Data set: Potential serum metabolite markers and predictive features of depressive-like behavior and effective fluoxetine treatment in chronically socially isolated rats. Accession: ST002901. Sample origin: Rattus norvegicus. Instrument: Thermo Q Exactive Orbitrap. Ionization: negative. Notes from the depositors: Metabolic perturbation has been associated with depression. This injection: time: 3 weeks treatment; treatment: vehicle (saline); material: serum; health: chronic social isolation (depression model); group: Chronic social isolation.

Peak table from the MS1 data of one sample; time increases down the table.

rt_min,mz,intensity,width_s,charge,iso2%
5.01,130.0521,8.3e4,36,-,-
5.01,89.0034,4.8e4,13,-,-
5.01,220.9766,3.3e4,30,-,-
5.01,162.9791,3.3e4,46,-,-
5.01,189.9978,2.9e4,46,-,-
5.01,233.0283,2.7e4,33,-,-
5.01,211.0465,2.5e4,76,-,-
5.01,350.0730,2.1e4,23,-,-
5.01,303.0332,2.0e4,20,-,-
5.01,400.0979,1.2e4,23,-,-
5.01,254.9385,9.7e3,13,-,-
5.06,230.9972,3.4e5,23,1,-
5.06,195.0516,2.3e5,20,1,-
5.06,239.0776,1.1e5,16,-,-
5.06,247.0633,6.2e4,16,-,-
5.06,63.7466,5.0e4,20,-,-
5.06,323.0706,4.9e4,16,1,-
5.06,263.0580,4.7e4,16,-,-
5.06,93.0101,4.2e4,79,-,-
5.06,260.0020,4.1e4,33,-,-
5.06,176.0184,4.1e4,20,-,-
5.06,553.3012,3.7e4,23,-,-
5.06,439.1609,3.6e4,13,-,-
5.06,259.0182,3.4e4,16,-,-
5.06,205.0723,3.3e4,26,-,-
5.06,373.0388,3.3e4,20,-,-
5.06,138.0320,3.2e4,60,-,-
5.06,221.0306,2.1e4,23,-,-
5.06,405.2129,2.1e4,46,-,-
5.06,116.0084,1.9e4,33,-,-
5.06,372.0548,1.8e4,13,-,-
5.06,347.1349,1.6e4,20,-,-
5.06,237.0621,1.6e4,13,-,-
5.06,269.0880,1.4e4,26,-,-
5.06,531.8538,1.4e4,20,-,-
5.06,99.0097,1.1e4,20,-,-
5.06,232.0072,1.0e4,23,-,-
5.06,121.0405,9.3e3,20,-,-
5.12,185.0229,3.5e5,20,1,30
5.12,131.0362,9.7e4,20,-,-
5.12,212.0418,4.4e4,23,-,-
5.12,146.9672,4.0e4,36,-,-
5.12,248.0775,2.3e4,23,-,-
5.12,345.1552,1.8e4,33,-,-
5.12,254.8744,1.6e4,13,-,-
5.12,112.0417,1.4e4,23,-,-
5.12,168.9822,1.2e4,16,-,-
5.12,149.0351,1.2e4,33,-,-
5.12,268.9206,1.1e4,20,-,-
5.12,189.9507,1.0e4,30,-,-
5.17,308.0735,4.4e5,17,1,-
5.17,335.1096,2.0e5,17,1,-
5.17,351.1046,2.0e5,17,1,-
5.17,305.0335,1.1e5,23,-,-
5.17,458.0877,1.1e5,13,1,-
5.17,421.1103,8.7e4,17,1,-
5.17,361.0889,3.4e4,13,-,-
5.17,365.1202,2.9e4,17,-,-
5.17,232.9837,1.7e4,30,-,-
5.17,156.0313,1.7e4,26,-,-
5.17,155.0473,1.6e4,26,-,-
5.17,127.0526,1.5e4,23,-,-
5.17,343.0955,1.5e4,17,-,-
5.17,269.9474,1.5e4,99,-,-
5.17,297.0616,1.4e4,53,-,-
5.17,378.1593,1.3e4,23,-,-
5.17,62.9853,1.0e4,36,-,-
5.17,124.0164,8.5e3,23,-,-
5.23,245.1143,1.8e5,23,1,-
5.23,235.0634,1.8e5,20,-,-
5.23,71.0139,1.6e5,50,-,-
5.23,163.0622,8.1e4,46,-,-
5.23,250.0682,5.2e4,20,-,-
5.23,265.0827,5.2e4,20,-,-
5.23,433.1575,3.8e4,13,-,-
5.23,311.1685,3.4e4,69,-,-
5.23,145.0630,2.5e4,20,-,-
5.23,223.0497,2.2e4,13,-,-
5.23,197.0074,2.1e4,46,-,-
5.23,249.0788,1.9e4,17,-,-
5.23,204.9449,1.9e4,60,-,-
5.23,204.0518,1.7e4,13,-,-
5.23,195.0340,1.4e4,36,-,-
5.23,308.1096,1.4e4,17,-,-
5.23,186.0420,1.3e4,86,-,-
5.23,399.1045,1.2e4,20,-,-
5.23,400.0821,1.2e4,13,-,-
5.23,511.2546,1.1e4,50,-,-
5.28,185.0133,4.7e5,17,-,-
5.28,115.0050,4.3e5,43,-,-
5.28,167.0570,3.8e5,13,1,4
5.28,219.0685,2.0e5,20,1,-
5.28,157.0153,1.3e5,93,-,-
5.28,211.0828,1.0e5,13,-,-
5.28,251.0944,9.0e4,13,-,-
5.28,132.0315,7.8e4,23,-,-
5.28,507.2234,5.4e4,26,1,-
5.28,305.0683,4.0e4,17,-,-
5.28,218.0720,3.7e4,20,-,-
5.28,234.0670,3.5e4,17,-,-
5.28,175.0335,3.4e4,40,-,-
5.28,175.0177,3.1e4,43,-,-
5.28,92.9286,3.0e4,40,-,-
5.28,125.0732,2.7e4,17,-,-
5.28,588.1401,2.0e4,17,-,-
5.28,236.0602,1.9e4,13,-,-
5.28,173.0074,1.9e4,36,-,-
5.28,94.9259,1.6e4,33,-,-
5.28,204.0882,1.5e4,23,-,-
5.28,84.9910,1.4e4,46,-,-
5.28,112.0180,1.3e4,40,-,-
5.28,133.0145,1.3e4,56,-,-
5.28,339.0543,1.1e4,13,-,-
5.28,247.0283,1.1e4,30,-,-
5.28,165.0202,9.5e3,30,-,-
5.34,411.1076,1.2e5,20,1,35
5.34,421.1363,6.0e4,20,-,-
5.34,438.1266,5.6e4,17,-,-
5.34,119.9483,3.9e4,43,-,-
5.34,89.0138,3.8e4,30,-,-
5.34,255.0885,2.7e4,33,-,-
5.34,234.0079,2.3e4,13,-,-
5.34,165.0777,2.1e4,13,-,-
5.34,337.0388,2.0e4,20,-,-
5.34,272.0500,2.0e4,13,-,-
5.34,465.1627,1.8e4,17,-,-
5.34,203.0515,1.8e4,13,-,-
5.34,102.9579,1.7e4,40,-,-
5.34,182.0230,1.6e4,17,-,-
5.34,539.2862,1.6e4,23,-,-
5.34,187.0086,1.6e4,26,-,-
5.34,101.9348,1.4e4,73,-,-
5.34,197.0130,1.3e4,20,-,-
5.34,326.1876,1.2e4,17,-,-
5.39,277.0022,4.4e5,23,1,5
5.39,115.9220,7.5e4,122,-,-
5.39,429.0822,5.4e4,10,-,-
5.39,89.0466,5.4e4,17,-,-
5.39,363.1298,1.7e4,17,-,-
5.39,121.9453,1.7e4,30,-,-
5.39,187.8618,1.7e4,33,-,-
5.39,217.0333,1.6e4,40,-,-
5.39,221.0127,1.5e4,36,-,-
5.39,96.9611,1.4e4,26,-,-
5.39,126.9063,1.4e4,43,-,-
5.39,164.9758,1.3e4,43,-,-
5.39,99.0461,1.2e4,99,-,-
5.39,160.0448,1.1e4,33,-,-
5.39,421.0063,1.1e4,17,-,-
5.39,165.0235,8.9e3,40,-,-
5.45,456.0719,9.1e4,20,-,-
5.45,521.0714,7.8e4,17,1,-
5.45,197.0462,5.5e4,23,-,-
5.45,431.1419,5.2e4,13,-,-
5.45,162.8401,4.6e4,33,-,-
5.45,341.0796,4.2e4,20,-,-
5.45,343.1397,3.1e4,33,-,-
5.45,164.8370,1.6e4,23,-,-
5.45,187.9428,1.2e4,20,-,-
5.45,401.0841,1.1e4,17,-,-
5.45,114.9353,7.5e3,23,-,-
5.50,227.9977,5.1e5,20,1,6
5.50,419.0944,4.4e5,20,1,5
5.50,472.0665,1.3e5,13,1,-
5.50,140.0365,8.9e4,17,-,-
5.50,359.0733,7.7e4,13,-,-
5.50,404.9663,6.4e4,17,-,-
5.50,523.1083,6.3e4,17,-,-
5.50,160.8430,4.5e4,30,-,-
5.50,468.9727,4.4e4,17,-,-
5.50,367.0449,4.1e4,17,-,-
5.50,311.0498,4.0e4,17,-,-
5.50,89.0354,3.8e4,20,-,-
5.50,82.0303,3.8e4,17,-,-
5.50,390.0973,3.5e4,17,-,-
5.50,391.0996,3.3e4,20,-,-
5.50,474.1838,3.1e4,13,-,-
5.50,357.0748,3.0e4,17,-,-
5.50,307.9694,3.0e4,20,-,-
5.50,124.0417,2.9e4,17,-,-
5.50,495.1175,2.8e4,13,-,-
5.50,371.0055,2.7e4,13,-,-
5.50,148.0416,2.6e4,23,-,-
5.50,291.0985,2.2e4,13,-,-
5.50,293.1102,2.0e4,17,-,-
5.50,373.0025,1.9e4,13,-,-
5.50,123.0101,1.7e4,23,-,-
5.50,353.2003,1.4e4,50,-,-
5.50,161.0230,1.2e4,27,-,-
5.50,189.8590,1.1e4,17,-,-
5.50,85.9988,9.2e3,40,-,-
5.56,111.0214,2.8e5,17,-,-
5.56,110.0261,2.6e5,17,-,-
5.56,230.1149,2.3e5,17,1,-
5.56,331.0784,2.3e5,17,1,-
5.56,375.1297,1.8e5,20,1,-
5.56,487.1316,1.6e5,13,-,-
5.56,363.1046,1.5e5,17,1,-
5.56,200.0572,1.4e5,17,-,-
5.56,152.0364,1.1e5,17,-,-
5.56,122.0261,8.5e4,17,-,-
5.56,406.9633,5.8e4,20,-,-
5.56,244.0596,5.7e4,17,-,-
5.56,280.9504,4.4e4,17,-,-
5.56,365.0660,3.4e4,10,-,-
5.56,60.7666,2.9e4,13,-,-
5.56,280.0359,2.7e4,13,-,-
5.56,123.9722,2.6e4,17,-,-
5.56,373.1253,2.5e4,13,-,-
5.56,454.1137,2.5e4,17,-,-
5.56,408.9608,2.5e4,13,-,-
5.56,182.0469,2.4e4,23,-,-
5.56,79.9566,2.1e4,23,-,-
5.56,206.0499,2.1e4,40,-,-
5.56,69.7611,1.9e4,13,-,-
5.56,525.1053,1.9e4,13,-,-
5.56,297.1530,1.5e4,79,-,-
5.56,185.1190,1.3e4,79,-,-
5.56,138.0572,1.3e4,50,-,-
5.56,342.9873,1.3e4,13,-,-
5.56,114.0290,1.1e4,43,-,-
5.62,484.0666,2.7e5,13,1,-
5.62,424.1032,2.3e5,13,1,-
5.62,261.0072,2.0e5,20,-,-
5.62,475.0662,1.0e5,13,-,-
5.62,513.1359,8.6e4,13,-,-
5.62,758.3547,7.5e4,17,1,-
5.62,150.0240,4.7e4,20,-,-
5.62,318.0205,4.6e4,17,-,-
5.62,738.2834,3.1e4,17,-,-
5.62,393.1153,2.7e4,23,-,-
5.62,583.2557,2.4e4,13,-,-
5.62,244.0286,2.3e4,20,-,-
5.62,756.3396,2.3e4,20,-,-
5.62,154.0157,1.8e4,43,-,-
5.62,191.0107,1.0e4,33,-,-
5.67,230.9971,4.6e5,23,1,6
5.67,269.0665,2.0e5,17,1,-
5.67,160.0413,2.0e5,20,-,-
5.67,536.2093,1.7e5,17,1,-
5.67,246.9917,7.6e4,20,-,-
5.67,516.1389,5.9e4,17,-,-
5.67,570.1938,5.4e4,13,-,-
5.67,188.9870,3.4e4,23,-,-
5.67,152.9986,3.0e4,13,-,-
5.67,525.2705,2.3e4,13,-,-
5.67,177.0349,1.6e4,17,-,-
5.67,261.0727,1.5e4,30,-,-
5.67,266.9234,1.1e4,43,-,-
5.73,103.0411,4.0e5,79,-,-
5.73,173.0099,1.8e5,20,-,-
5.73,219.0321,7.8e4,73,-,-
5.73,158.0467,7.5e4,23,-,-
5.73,533.1440,5.1e4,13,1,-
5.73,755.2897,4.1e4,20,-,-
5.73,550.1227,3.4e4,13,-,-
5.73,554.3151,1.8e4,23,-,-
5.78,129.0570,4.6e5,36,-,-
5.78,86.0001,3.0e5,59,-,-
5.78,66.0097,1.4e5,23,-,-
5.78,231.0987,1.4e5,20,-,-
5.78,473.1803,8.0e4,13,-,-
5.78,507.1650,7.1e4,13,-,-
5.78,175.0618,5.4e4,17,-,-
5.78,470.3485,4.8e4,13,-,-
5.78,236.9713,4.0e4,17,-,-
5.78,841.4127,3.9e4,17,-,-
5.78,567.1293,3.3e4,13,-,-
5.78,155.0473,2.1e4,30,-,-
5.78,218.0357,2.0e4,66,-,-
5.78,263.0229,1.8e4,20,-,-
5.78,164.0727,1.7e4,23,-,-
5.78,809.4361,1.4e4,13,-,-
5.78,111.0101,1.3e4,23,-,-
5.78,124.0163,1.2e4,20,-,-
5.84,232.9763,3.1e5,20,-,-
5.84,389.1201,1.9e5,20,1,-
5.84,336.1516,1.8e5,20,1,-
5.84,619.2722,1.6e5,36,1,-
5.84,173.0574,1.5e5,20,1,-
5.84,235.0686,1.4e5,13,-,-
5.84,282.1345,1.3e5,23,1,-
5.84,308.1171,1.2e5,23,-,-
5.84,206.0826,1.1e5,23,-,-
5.84,157.0375,1.1e5,13,-,-
5.84,83.0254,9.7e4,168,-,-
5.84,653.2563,8.2e4,13,1,-
5.84,362.1012,7.4e4,20,-,-
5.84,208.0620,7.3e4,23,-,-
5.84,186.0930,6.1e4,20,-,-
5.84,73.9707,5.9e4,158,-,-
5.84,432.1509,5.0e4,23,-,-
5.84,93.0100,4.1e4,30,-,-
5.84,399.1474,3.1e4,17,-,-
5.84,626.2904,2.6e4,13,-,-
5.84,109.0307,2.4e4,20,-,-
5.84,364.0978,2.3e4,20,-,-
5.84,121.0056,1.9e4,86,-,-
5.84,753.2731,1.3e4,13,-,-
5.84,116.0447,1.0e4,53,-,-
5.84,329.9684,1.0e4,66,-,-
5.84,84.0208,8.4e3,23,-,-
5.84,200.9981,7.8e3,26,-,-
5.89,89.0475,8.8e4,69,-,-
5.89,502.1563,7.0e4,17,1,-
5.89,444.3327,5.4e4,13,-,-
5.89,89.0016,4.6e4,17,-,-
5.89,144.0828,3.8e4,17,-,-
5.89,629.2994,2.4e4,30,-,-
5.89,291.1584,2.3e4,20,-,-
5.89,364.0166,2.2e4,20,-,-
5.89,292.0858,1.8e4,16,-,-
5.89,411.1021,1.2e4,13,-,-
5.89,165.0202,1.2e4,33,-,-
5.95,839.4014,1.4e5,13,1,-
5.95,688.3013,4.8e4,13,-,-
5.95,515.2684,4.6e4,10,-,-
5.95,812.4336,3.0e4,13,-,-
5.95,233.0476,1.9e4,63,-,-
5.95,204.0705,1.6e4,56,-,-
5.95,216.1098,1.5e4,16,-,-
5.95,216.0565,1.3e4,20,-,-
5.95,119.0264,9.7e3,30,-,-
5.95,102.0207,8.8e3,23,-,-
5.95,124.9727,8.0e3,36,-,-
5.95,220.0358,7.8e3,40,-,-
6.00,730.3590,1.0e5,10,-,-
6.00,71.0139,1.0e5,10,-,-
6.00,251.0860,8.9e4,13,1,-
6.00,185.0573,2.9e4,20,-,-
6.00,745.5032,2.1e4,16,-,-
6.00,276.0181,1.7e4,26,-,-
6.00,327.1087,1.2e4,23,-,-
6.06,473.1449,5.5e5,13,1,-
6.06,805.4166,4.7e5,16,1,13
6.06,188.0360,2.2e5,20,-,-
6.06,144.0465,2.2e5,20,-,-
6.06,403.1398,9.7e4,10,-,-
6.06,89.0027,8.5e4,122,-,-
6.06,142.0520,8.4e4,30,-,-
6.06,204.0517,6.3e4,20,-,-
6.06,137.0368,5.2e4,13,-,-
6.06,315.0832,3.2e4,20,-,-
6.06,89.0420,2.1e4,46,-,-
6.06,747.5179,2.0e4,16,1,-
6.06,190.0728,1.5e4,92,-,-
6.06,62.9853,1.2e4,26,-,-
6.06,122.8996,9.8e3,89,-,-
6.11,280.0858,1.8e5,16,1,-
6.11,115.0778,1.2e5,23,-,-
6.11,510.2300,1.1e5,13,1,-
6.11,481.1825,4.4e4,13,-,-
6.11,280.0783,4.2e4,20,-,-
6.11,321.0394,3.0e4,13,-,-
6.11,230.1400,2.1e4,16,-,-
6.11,367.0516,2.1e4,49,-,-
6.11,261.0434,1.7e4,13,-,-
6.11,337.0349,1.6e4,13,-,-
6.11,124.0416,1.5e4,13,-,-
6.11,621.2776,1.5e4,26,-,-
6.11,405.1837,1.4e4,30,-,-
6.11,181.0184,1.4e4,33,-,-
6.11,158.0181,1.2e4,30,-,-
6.11,391.1252,1.2e4,26,-,-
6.11,410.1646,1.1e4,26,-,-
6.11,144.9606,1.0e4,30,-,-
6.16,248.1504,3.9e5,20,1,-
6.16,299.1571,3.2e5,20,1,-
6.16,328.1168,3.0e5,23,1,29
6.16,468.1718,1.9e5,20,1,-
6.16,398.1667,1.8e5,20,1,-
6.16,301.0563,1.6e5,20,1,-
6.16,152.1091,1.6e5,20,-,-
6.16,592.3047,1.1e5,13,1,-
6.16,362.1530,7.3e4,20,-,-
6.16,390.1577,6.5e4,23,-,-
6.16,607.2693,5.5e4,16,-,-
6.16,393.0367,5.2e4,16,-,-
6.16,217.0528,5.2e4,53,-,-
6.16,140.1093,4.8e4,16,-,-
6.16,179.1158,3.8e4,30,-,-
6.16,89.0042,3.6e4,26,-,-
6.16,382.1718,3.3e4,20,-,-
6.16,454.0445,3.3e4,16,-,-
6.16,134.0988,3.1e4,20,-,-
6.16,594.2037,3.1e4,13,-,-
6.16,456.0414,2.9e4,30,-,-
6.16,194.1193,2.8e4,20,-,-
6.16,110.0988,2.8e4,23,-,-
6.16,392.0654,2.6e4,26,-,-
6.16,472.2035,2.5e4,23,-,-
6.16,416.1232,2.5e4,30,-,-
6.16,426.1616,2.4e4,33,-,-
6.16,254.1643,2.1e4,49,-,-
6.16,136.0416,2.1e4,13,-,-
6.16,442.1933,2.1e4,26,-,-
6.16,346.1678,1.9e4,26,-,-
6.16,475.1890,1.8e4,16,-,-
6.16,420.1487,1.6e4,23,-,-
6.16,73.0365,1.5e4,20,-,-
